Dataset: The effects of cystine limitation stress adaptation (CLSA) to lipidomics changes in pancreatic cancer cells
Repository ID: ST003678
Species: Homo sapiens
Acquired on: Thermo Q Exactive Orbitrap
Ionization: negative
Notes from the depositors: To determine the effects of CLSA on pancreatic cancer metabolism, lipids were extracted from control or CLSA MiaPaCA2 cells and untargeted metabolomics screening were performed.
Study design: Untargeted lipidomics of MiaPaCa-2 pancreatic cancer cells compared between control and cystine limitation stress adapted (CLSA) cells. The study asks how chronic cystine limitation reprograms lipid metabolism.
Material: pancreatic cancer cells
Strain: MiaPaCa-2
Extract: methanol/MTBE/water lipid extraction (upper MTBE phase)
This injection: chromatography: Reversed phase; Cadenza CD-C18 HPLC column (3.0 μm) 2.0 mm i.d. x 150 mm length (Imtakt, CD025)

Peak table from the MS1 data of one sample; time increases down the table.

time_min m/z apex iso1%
16.39 455.0131 9.1e4 -
16.39 469.0293 8.8e4 -
16.39 531.2061 7.9e4 -
16.45 907.5380 5.8e5 -
16.45 243.1599 1.4e5 -
16.45 299.1498 1.2e5 -
16.45 451.0383 9.5e4 -
16.45 243.1964 9.0e4 -
16.45 357.1918 8.9e4 -
16.45 202.0807 8.1e4 -
16.45 216.0960 7.7e4 -
16.45 242.1762 7.6e4 -
16.45 673.5296 7.2e4 -
16.50 734.4779 4.9e5 -
16.50 857.5229 4.1e5 50
16.50 226.9952 2.1e5 -
16.50 341.0042 1.6e5 -
16.50 505.2284 1.5e5 -
16.50 535.2390 1.3e5 -
16.50 219.1028 9.0e4 -
16.55 591.4033 4.5e5 -
16.55 255.1234 1.0e5 -
16.60 617.4208 4.2e5 -
16.64 659.5093 3.7e5 -
16.64 206.9730 3.5e5 -
16.64 519.2439 2.5e5 -
16.64 337.0292 2.3e5 -
16.64 147.0669 7.4e4 -
16.64 271.1911 7.2e4 -
16.67 643.4366 4.3e5 -
16.67 819.5066 4.2e5 -
16.67 892.5376 2.5e5 -
16.67 212.9994 2.5e5 -
16.67 285.1343 1.2e5 -
16.67 844.9538 7.8e4 -
16.67 253.0104 5.9e4 -
16.70 241.1447 2.3e5 -
16.70 229.1446 1.7e5 -
16.75 694.5066 3.3e5 -
16.75 308.9979 2.5e5 -
16.75 323.0135 2.2e5 -
16.75 311.9744 8.9e4 -
16.75 444.9735 6.3e4 -
16.78 685.5274 3.6e5 -
16.78 773.5222 2.1e5 -
16.78 373.0105 1.9e5 -
16.78 231.1240 9.1e4 -
16.78 243.1966 6.8e4 -
16.78 185.1190 6.2e4 -
16.81 461.2030 1.8e5 -
16.81 401.1818 1.6e5 -
16.81 211.0978 1.5e5 -
16.81 481.2298 8.2e4 -
16.81 253.1084 7.2e4 -
16.81 290.1327 6.0e4 -
16.87 259.0822 1.8e5 -
16.87 343.1402 1.5e5 -
16.87 217.1085 1.4e5 -
16.87 307.1399 1.2e5 -
16.87 205.0723 1.1e5 -
16.87 791.5255 1.1e5 -
16.90 194.9891 4.8e5 -
16.90 772.5176 3.9e5 -
16.90 291.0074 2.7e5 -
16.90 439.4157 1.7e5 -
16.90 169.0878 1.5e5 -
16.90 163.0522 1.4e5 -
16.90 285.0982 1.3e5 -
16.90 379.1614 1.3e5 -
16.90 163.0410 1.2e5 -
16.90 455.0136 1.2e5 -
16.90 283.1912 1.2e5 -
16.90 357.1559 1.1e5 -
16.94 241.1085 3.1e5 -
16.94 294.9824 2.4e5 -
16.94 918.5538 2.1e5 -
16.94 535.2396 1.6e5 -
16.94 359.1349 1.6e5 -
16.94 421.2084 1.5e5 -
16.94 305.0233 1.5e5 -
16.94 248.9607 1.5e5 -
16.94 387.0263 1.3e5 -
16.94 149.0252 5.7e4 -
16.99 836.5522 5.8e5 50
16.99 669.4524 2.8e5 -
16.99 215.1292 2.7e5 -
16.99 161.0464 2.1e5 -
16.99 845.5256 1.9e5 -
16.99 301.0932 8.9e4 -
16.99 274.1379 6.5e4 -
17.03 831.5064 9.3e4 -
17.03 411.3487 8.5e4 -
17.03 151.0884 5.8e4 -
17.03 190.0153 5.8e4 -
17.03 351.0086 5.4e4 -
17.08 804.4854 4.3e5 -
17.08 445.2086 1.6e5 -
17.08 533.2600 1.6e5 -
17.08 287.1500 1.5e5 -
17.08 419.0326 7.8e4 -
17.08 167.0721 6.4e4 -
17.08 311.2230 5.3e4 -
17.11 740.5224 2.2e5 -
17.11 273.0169 2.1e5 -
17.11 808.5533 1.6e5 -
17.11 405.0176 1.5e5 -
17.11 253.1446 1.4e5 -
17.11 477.1984 1.4e5 -
17.11 429.1774 7.1e4 -
17.11 194.0828 5.2e4 -
17.15 158.9794 2.9e5 -
17.15 227.1293 1.5e5 -
17.15 175.0619 1.4e5 -
17.15 245.0670 1.2e5 -
17.15 319.0392 1.1e5 -
17.15 255.1241 6.7e4 -
17.15 188.1017 6.1e4 -
17.15 517.2289 5.3e4 -
17.20 355.0203 1.8e5 -
17.20 337.0296 1.6e5 -
17.20 904.6057 1.5e5 -
17.20 199.0618 1.3e5 -
17.20 344.9797 1.3e5 -
17.20 211.0982 8.7e4 -
17.24 892.5386 4.5e5 -
17.24 926.5970 3.3e5 61
17.24 733.5535 2.7e5 -
17.24 519.2446 1.2e5 -
17.24 185.1190 1.1e5 -
17.24 189.0776 1.0e5 -
17.27 537.2554 1.2e5 -
17.27 387.2028 1.2e5 -
17.27 459.2241 1.1e5 -
17.27 417.2133 1.0e5 -
17.27 421.1719 1.0e5 -
17.27 219.1032 9.8e4 -
17.31 782.5391 3.8e5 -
17.31 437.2042 1.3e5 -
17.36 808.5522 2.3e5 -
17.44 173.0100 2.9e5 -
17.44 511.4726 1.9e5 -
17.48 925.5111 3.3e5 -
17.54 864.5820 4.7e5 69
17.58 244.9856 3.8e5 -
17.61 706.4704 5.6e5 -
17.61 673.5262 2.9e5 -
17.61 234.1585 2.8e5 -
17.61 161.0464 2.4e5 -
17.65 383.3536 5.9e5 -
17.65 810.5697 3.9e5 -
17.65 289.0935 2.0e5 -
17.70 780.5235 5.8e5 55
17.70 213.1137 2.2e5 -
17.70 243.1239 2.1e5 -
17.70 206.9733 1.8e5 -
17.70 243.1605 7.7e4 -
17.74 795.5233 3.3e5 -
17.74 361.1508 2.8e5 -
17.74 758.5376 2.0e5 -
17.74 183.0667 2.0e5 -
17.74 363.1665 1.9e5 -
17.74 308.9981 1.6e5 -
17.74 844.9541 8.9e4 -
17.77 944.5714 5.3e5 57
17.77 693.4750 4.5e5 -
17.77 928.6129 3.9e5 -
17.77 241.0111 2.2e5 -
17.77 359.1717 2.0e5 -
17.77 271.2282 9.2e4 -
17.81 235.9265 5.3e5 -
17.81 249.9782 3.3e5 -
17.81 323.0140 3.0e5 -
17.81 315.1088 1.8e5 -
17.81 521.2606 8.1e4 -
17.81 255.1607 7.9e4 -
17.81 154.9752 6.9e4 -
17.84 174.9569 2.8e5 -
17.84 207.1396 2.6e5 -
17.84 834.5697 2.2e5 -
17.84 145.0880 1.8e5 -
17.84 217.0722 1.8e5 -
17.84 173.1190 1.5e5 -
17.84 211.1347 8.2e4 -
17.84 285.1345 6.7e4 -
17.84 225.0772 6.5e4 -
17.88 365.3430 6.1e5 -
17.88 411.3485 5.1e5 -
17.88 724.4960 4.7e5 -
17.88 791.5568 2.5e5 -
17.88 377.1821 8.8e4 -
17.93 271.1187 2.5e5 -
17.93 301.1296 2.1e5 -
17.93 155.0723 1.7e5 -
17.93 144.0464 1.6e5 -
17.93 347.1717 1.5e5 -
17.93 433.2083 1.4e5 -
17.93 373.1871 1.4e5 -
17.93 303.1452 1.4e5 -
17.93 175.0620 1.4e5 -
17.93 423.0082 1.3e5 -
